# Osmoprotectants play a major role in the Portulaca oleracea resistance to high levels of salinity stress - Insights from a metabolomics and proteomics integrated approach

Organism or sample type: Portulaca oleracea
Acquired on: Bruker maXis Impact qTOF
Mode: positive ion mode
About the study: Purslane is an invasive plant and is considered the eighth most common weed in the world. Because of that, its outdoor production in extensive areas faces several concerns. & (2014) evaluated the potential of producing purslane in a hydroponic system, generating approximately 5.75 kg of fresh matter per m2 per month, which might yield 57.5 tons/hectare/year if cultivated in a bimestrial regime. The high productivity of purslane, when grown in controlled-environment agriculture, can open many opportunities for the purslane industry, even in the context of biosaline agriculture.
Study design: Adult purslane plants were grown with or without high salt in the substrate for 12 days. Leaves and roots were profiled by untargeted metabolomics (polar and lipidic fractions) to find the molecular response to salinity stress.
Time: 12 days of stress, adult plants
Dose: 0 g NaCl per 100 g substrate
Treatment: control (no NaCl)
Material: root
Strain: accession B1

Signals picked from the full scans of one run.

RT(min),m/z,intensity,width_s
15.92,345.1,1.4e3,23
15.92,884.8,1.2e3,11
15.93,297.2,8.3e2,9
15.94,301.1,1.1e3,5
15.95,294.9,2.6e3,11
15.95,868.7,2.1e3,5
15.95,885.8,8.4e2,11
15.96,430.2,1.1e3,51
15.96,925.7,9.1e2,10
15.97,369.3,1.4e3,21
15.97,758.5,1.0e3,18
15.97,839.1,8.8e2,32
15.97,852.7,1.8e3,19
15.97,758.9,1.3e3,30
15.97,778.2,1.1e3,20
15.97,739.2,8.8e2,10
15.98,848.8,2.1e3,14
15.98,424.9,1.1e3,4
15.98,926.2,8.6e2,7
15.98,836.7,8.5e2,2
16.01,830.7,8.8e2,7
16.02,808.7,1.9e3,28
16.02,771.6,1.6e3,11
16.02,722.5,8.2e2,10
16.05,367.1,1.3e3,20
16.05,838.6,8.9e2,29
16.06,788.6,2.1e3,12
16.06,293.2,1.3e3,11
16.06,868.1,9.4e2,14
16.07,327.2,1.3e3,8
16.07,751.5,1.2e3,15
16.08,868.7,2.4e3,3
16.08,789.6,1.2e3,9
16.08,522.6,8.5e2,6
16.08,816.9,8.2e2,16
16.09,362.9,1.3e3,16
16.10,772.6,1.3e3,9
16.10,719.9,9.2e2,5
16.10,470.3,9.1e2,27
16.10,855.6,8.7e2,25
